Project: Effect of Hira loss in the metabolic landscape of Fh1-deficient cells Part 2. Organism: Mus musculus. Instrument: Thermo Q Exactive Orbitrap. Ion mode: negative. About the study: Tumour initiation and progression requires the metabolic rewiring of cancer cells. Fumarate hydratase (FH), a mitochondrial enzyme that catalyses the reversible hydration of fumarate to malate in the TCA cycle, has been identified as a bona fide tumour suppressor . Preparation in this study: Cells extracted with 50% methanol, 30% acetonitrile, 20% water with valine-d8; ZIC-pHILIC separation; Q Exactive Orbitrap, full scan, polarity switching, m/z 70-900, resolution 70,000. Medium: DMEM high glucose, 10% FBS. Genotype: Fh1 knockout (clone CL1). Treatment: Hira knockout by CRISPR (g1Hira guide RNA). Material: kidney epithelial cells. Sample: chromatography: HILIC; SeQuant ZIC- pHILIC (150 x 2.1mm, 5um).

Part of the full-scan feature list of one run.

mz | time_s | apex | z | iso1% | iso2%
307.081 | 914 | 1.6e5 | - | - | -
433.145 | 914 | 1.1e5 | - | - | -
184.061 | 914 | 9.2e4 | - | - | -
194.906 | 916 | 9.8e5 | - | - | -
84.009 | 916 | 6.7e5 | - | - | -
169.098 | 916 | 6.2e5 | 1 | 10 | -
170.997 | 916 | 6.2e5 | - | - | -
85.030 | 916 | 4.7e5 | - | - | -
293.176 | 916 | 3.3e5 | 1 | 22 | -
164.035 | 916 | 1.8e5 | - | - | -
238.109 | 916 | 1.6e5 | - | - | -
115.921 | 916 | 1.6e5 | - | - | -
156.067 | 916 | 1.0e5 | - | - | -
219.067 | 916 | 9.3e4 | - | - | -
285.135 | 917 | 3.3e5 | 1 | 19 | -
195.906 | 917 | 1.8e5 | - | - | -
140.072 | 917 | 1.6e5 | - | - | -
287.039 | 917 | 1.6e5 | - | - | -
434.865 | 917 | 1.4e5 | - | - | -
319.064 | 917 | 9.5e4 | - | - | -
265.045 | 917 | 9.5e4 | - | - | -
239.140 | 918 | 4.1e5 | 1 | 19 | -
428.017 | 918 | 9.9e4 | - | - | -
96.009 | 919 | 3.6e5 | - | - | -
223.088 | 919 | 9.0e4 | - | - | -
167.058 | 921 | 1.1e5 | - | - | -
84.009 | 923 | 6.3e5 | 1 | 4 | -
210.992 | 923 | 4.9e5 | - | - | -
102.064 | 923 | 3.9e5 | - | - | -
89.025 | 924 | 1.0e6 | - | - | -
73.030 | 924 | 5.5e5 | - | - | -
87.009 | 924 | 5.0e5 | - | - | -
78.959 | 924 | 3.0e5 | - | - | -
260.892 | 927 | 9.1e4 | - | - | -
85.030 | 928 | 4.9e5 | - | - | -
238.911 | 930 | 1.0e5 | - | - | -
111.009 | 931 | 3.3e5 | - | - | -
112.937 | 932 | 9.8e5 | - | - | -
78.959 | 933 | 3.1e5 | - | - | -
85.030 | 935 | 4.7e5 | - | - | -
152.986 | 935 | 1.1e5 | - | - | -
315.046 | 936 | 2.0e5 | - | - | -
117.019 | 937 | 7.2e5 | - | - | -
391.041 | 937 | 2.1e5 | - | - | -
85.030 | 938 | 5.1e5 | - | - | -
118.051 | 938 | 2.7e5 | - | - | -
467.176 | 938 | 1.4e5 | - | - | -
565.154 | 938 | 1.1e5 | - | - | -
293.064 | 940 | 4.9e5 | 1 | 8 | -
143.916 | 940 | 4.1e5 | - | - | -
369.198 | 940 | 3.2e5 | 1 | 15 | -
78.959 | 940 | 2.7e5 | - | - | -
347.216 | 940 | 2.4e5 | 1 | 15 | -
445.193 | 940 | 2.2e5 | 1 | 15 | -
105.936 | 940 | 1.8e5 | - | - | -
99.926 | 940 | 1.5e5 | - | - | -
174.102 | 940 | 1.4e5 | - | - | -
543.170 | 940 | 1.4e5 | - | - | -
619.305 | 940 | 1.0e5 | - | - | -
131.083 | 941 | 1.1e6 | 1 | 5 | -
195.086 | 941 | 6.1e5 | 1 | 9 | -
84.009 | 941 | 6.1e5 | - | - | -
271.082 | 941 | 5.4e5 | 1 | 9 | 5
156.078 | 941 | 1.3e5 | - | - | -
178.060 | 941 | 9.9e4 | - | - | -
102.064 | 942 | 3.9e5 | - | - | -
369.059 | 942 | 1.2e5 | - | - | -
80.965 | 944 | 2.8e5 | - | - | -
384.193 | 944 | 1.5e5 | - | - | -
235.079 | 944 | 1.4e5 | - | - | -
413.023 | 944 | 1.3e5 | - | - | -
241.145 | 946 | 1.4e5 | - | - | -
98.025 | 947 | 7.4e5 | - | - | -
89.025 | 954 | 9.9e5 | - | - | -
84.009 | 955 | 5.8e5 | - | - | -
78.959 | 956 | 2.9e5 | - | - | -
136.950 | 956 | 1.1e5 | - | - | -
196.895 | 960 | 2.2e5 | - | - | -
84.009 | 963 | 5.4e5 | - | - | -
85.030 | 963 | 5.1e5 | - | - | -
78.959 | 963 | 2.5e5 | - | - | -
106.041 | 966 | 1.1e5 | - | - | -
94.030 | 966 | 8.8e4 | - | - | -
73.030 | 972 | 4.6e5 | - | - | -
238.911 | 972 | 1.4e5 | - | - | -
286.013 | 972 | 1.2e5 | - | - | -
78.959 | 973 | 2.2e5 | - | - | -
87.009 | 974 | 4.4e5 | - | - | -
100.986 | 974 | 3.9e5 | - | - | -
84.009 | 976 | 5.5e5 | - | - | -
73.030 | 976 | 5.3e5 | 1 | 5 | -
102.064 | 977 | 3.8e5 | - | - | -
89.025 | 982 | 9.4e5 | - | - | -
78.959 | 982 | 2.4e5 | - | - | -
136.962 | 982 | 1.1e5 | - | - | -
220.900 | 983 | 1.1e5 | - | - | -
152.927 | 983 | 9.2e4 | - | - | -
106.041 | 983 | 8.9e4 | - | - | -
142.917 | 987 | 1.2e5 | - | - | -
84.009 | 990 | 5.5e5 | 1 | 5 | -
140.919 | 991 | 1.1e5 | - | - | -
176.942 | 991 | 1.1e5 | - | - | -
192.920 | 991 | 9.6e4 | - | - | -
118.952 | 992 | 1.9e5 | - | - | -
100.986 | 999 | 4.0e5 | - | - | -
78.959 | 999 | 2.0e5 | - | - | -
89.025 | 1000 | 9.8e5 | - | - | -
84.009 | 1000 | 5.4e5 | - | - | -
156.949 | 1000 | 9.1e4 | - | - | -
85.030 | 1004 | 4.6e5 | - | - | -
87.009 | 1004 | 4.3e5 | - | - | -
109.041 | 1004 | 1.2e5 | - | - | -
99.926 | 1005 | 1.5e5 | - | - | -
78.959 | 1006 | 2.1e5 | - | - | -
84.009 | 1010 | 5.3e5 | - | - | -
80.917 | 1010 | 1.7e5 | - | - | -
73.030 | 1011 | 4.8e5 | - | - | -
89.025 | 1014 | 8.8e5 | - | - | -
84.009 | 1014 | 5.3e5 | - | - | -
101.024 | 1015 | 3.8e5 | - | - | -
85.030 | 1017 | 4.4e5 | - | - | -
102.056 | 1018 | 2.5e5 | - | - | -
87.009 | 1020 | 4.3e5 | - | - | -
102.064 | 1020 | 3.9e5 | - | - | -
100.986 | 1022 | 4.5e5 | - | - | -
158.944 | 1022 | 3.0e5 | - | - | -
78.959 | 1022 | 1.7e5 | - | - | -
85.030 | 1023 | 4.8e5 | - | - | -
84.009 | 1033 | 5.1e5 | 1 | 5 | -
102.056 | 1034 | 2.7e5 | - | - | -
94.993 | 1036 | 5.2e5 | - | - | -
87.009 | 1037 | 4.5e5 | - | - | -
118.051 | 1037 | 2.4e5 | - | - | -
99.926 | 1038 | 1.7e5 | - | - | -
89.025 | 1042 | 9.7e5 | - | - | -
102.056 | 1042 | 2.6e5 | - | - | -
78.959 | 1042 | 1.7e5 | - | - | -
93.019 | 1042 | 1.1e5 | - | - | -
140.966 | 1042 | 9.2e4 | - | - | -
101.024 | 1043 | 3.9e5 | - | - | -
156.943 | 1043 | 1.4e5 | - | - | -
84.009 | 1046 | 4.8e5 | - | - | -
102.064 | 1047 | 3.8e5 | - | - | -
120.972 | 1048 | 1.0e5 | - | - | -
85.030 | 1050 | 4.4e5 | - | - | -
89.025 | 1051 | 9.5e5 | - | - | -
260.892 | 1051 | 1.5e5 | - | - | -
206.047 | 1051 | 1.2e5 | - | - | -
94.993 | 1052 | 5.4e5 | - | - | -
78.919 | 1055 | 1.6e5 | - | - | -
300.885 | 1055 | 9.8e4 | - | - | -
116.929 | 1056 | 7.1e5 | - | - | -
224.916 | 1056 | 4.2e5 | - | - | -
143.916 | 1056 | 3.3e5 | - | - | -
146.966 | 1056 | 1.7e5 | - | - | -
266.929 | 1056 | 1.0e5 | - | - | -
246.930 | 1056 | 9.7e4 | - | - | -
312.012 | 1056 | 9.4e4 | - | - | -
264.909 | 1058 | 3.1e5 | - | - | -
370.873 | 1058 | 2.7e5 | - | - | -
330.881 | 1058 | 2.3e5 | - | - | -
372.894 | 1058 | 9.5e4 | - | - | -
436.845 | 1059 | 2.8e5 | - | - | -
80.965 | 1059 | 2.8e5 | - | - | -
376.866 | 1059 | 2.2e5 | - | - | -
670.756 | 1059 | 1.5e5 | - | - | -
564.791 | 1059 | 1.2e5 | - | - | -
458.827 | 1059 | 1.2e5 | - | - | -
323.883 | 1059 | 8.9e4 | - | - | -
89.025 | 1060 | 8.8e5 | - | - | -
124.001 | 1060 | 1.9e5 | - | - | -
396.862 | 1060 | 1.4e5 | - | - | -
641.777 | 1060 | 1.2e5 | - | - | -
87.009 | 1063 | 4.5e5 | - | - | -
100.974 | 1064 | 1.4e5 | - | - | -
84.009 | 1065 | 5.7e5 | - | - | -
162.951 | 1065 | 5.3e5 | - | - | -
182.923 | 1065 | 2.1e5 | - | - | -
125.097 | 1065 | 1.5e5 | - | - | -
166.952 | 1065 | 1.3e5 | - | - | -
122.963 | 1066 | 2.7e5 | - | - | -
100.976 | 1066 | 8.8e4 | - | - | -
168.962 | 1068 | 7.4e5 | - | - | -
286.891 | 1068 | 5.0e5 | - | - | -
228.951 | 1068 | 3.8e5 | - | - | -
162.966 | 1069 | 8.9e5 | - | - | -
246.898 | 1069 | 5.9e5 | - | - | -
186.972 | 1069 | 4.7e5 | - | - | -
162.949 | 1069 | 4.1e5 | - | - | -
220.919 | 1069 | 1.4e5 | - | - | -
166.946 | 1069 | 1.3e5 | - | - | -
789.405 | 1070 | 6.2e5 | - | - | -
822.755 | 1070 | 5.4e5 | - | - | -
180.961 | 1070 | 4.3e5 | - | - | -
230.948 | 1070 | 4.1e5 | - | - | -
315.402 | 1070 | 3.8e5 | - | - | -
100.981 | 1070 | 3.0e5 | - | - | -
74.962 | 1070 | 1.4e5 | - | - | -
91.996 | 1070 | 1.3e5 | - | - | -
188.970 | 1070 | 1.3e5 | - | - | -
